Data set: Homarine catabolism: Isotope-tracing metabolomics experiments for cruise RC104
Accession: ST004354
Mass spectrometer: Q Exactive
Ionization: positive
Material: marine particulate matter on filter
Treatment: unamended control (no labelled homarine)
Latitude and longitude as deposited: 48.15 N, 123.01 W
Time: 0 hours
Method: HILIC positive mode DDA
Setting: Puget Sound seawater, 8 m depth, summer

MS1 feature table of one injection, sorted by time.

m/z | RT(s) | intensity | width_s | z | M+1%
244.1903 | 1188 | 7.9e3 | 11 | - | -
243.2064 | 1188 | 7.5e3 | 9 | - | -
290.2686 | 1188 | 6.4e3 | 12 | - | -
294.9785 | 1190 | 8.6e3 | 17 | - | -
96.0448 | 1191 | 7.7e3 | 42 | - | -
162.1275 | 1191 | 7.1e3 | 10 | - | -
141.0064 | 1193 | 9.1e3 | 31 | - | -
109.0763 | 1193 | 8.4e3 | 20 | - | -
244.9343 | 1193 | 8.0e3 | 8 | - | -
103.0869 | 1193 | 7.8e3 | 22 | - | -
244.0234 | 1194 | 1.5e4 | 7 | - | -
202.9970 | 1194 | 1.5e4 | 15 | - | -
115.0602 | 1194 | 1.2e4 | 28 | - | -
224.9788 | 1194 | 1.1e4 | 15 | - | -
106.0378 | 1194 | 8.7e3 | 84 | - | -
158.9860 | 1194 | 8.5e3 | 12 | - | -
164.6118 | 1194 | 7.3e3 | 37 | - | -
353.9806 | 1195 | 7.5e3 | 8 | - | -
142.0036 | 1197 | 9.4e3 | 33 | - | -
289.9580 | 1197 | 7.1e3 | 29 | - | -
144.1017 | 1197 | 7.0e3 | 12 | - | -
199.1692 | 1198 | 7.5e3 | 21 | - | -
327.9435 | 1198 | 6.5e3 | 42 | - | -
99.1001 | 1198 | 6.3e3 | 21 | - | -
358.2006 | 1199 | 9.5e3 | 28 | - | -
88.0886 | 1199 | 8.1e3 | 16 | - | -
100.0509 | 1199 | 8.0e3 | 19 | - | -
73.0403 | 1199 | 8.0e3 | 28 | - | -
121.9731 | 1199 | 7.6e3 | 35 | - | -
75.0941 | 1199 | 7.4e3 | 17 | - | -
319.1144 | 1201 | 1.1e4 | 97 | - | -
137.0559 | 1201 | 9.9e3 | 36 | - | -
104.0494 | 1201 | 8.1e3 | 41 | - | -
200.0341 | 1201 | 6.9e3 | 12 | - | -
125.0470 | 1202 | 1.1e4 | 17 | - | -
331.0104 | 1202 | 9.6e3 | 19 | - | -
495.8828 | 1202 | 8.5e3 | 15 | - | -
329.9639 | 1202 | 8.2e3 | 32 | - | -
525.8930 | 1202 | 7.2e3 | 10 | - | -
142.0479 | 1204 | 1.6e4 | 33 | - | -
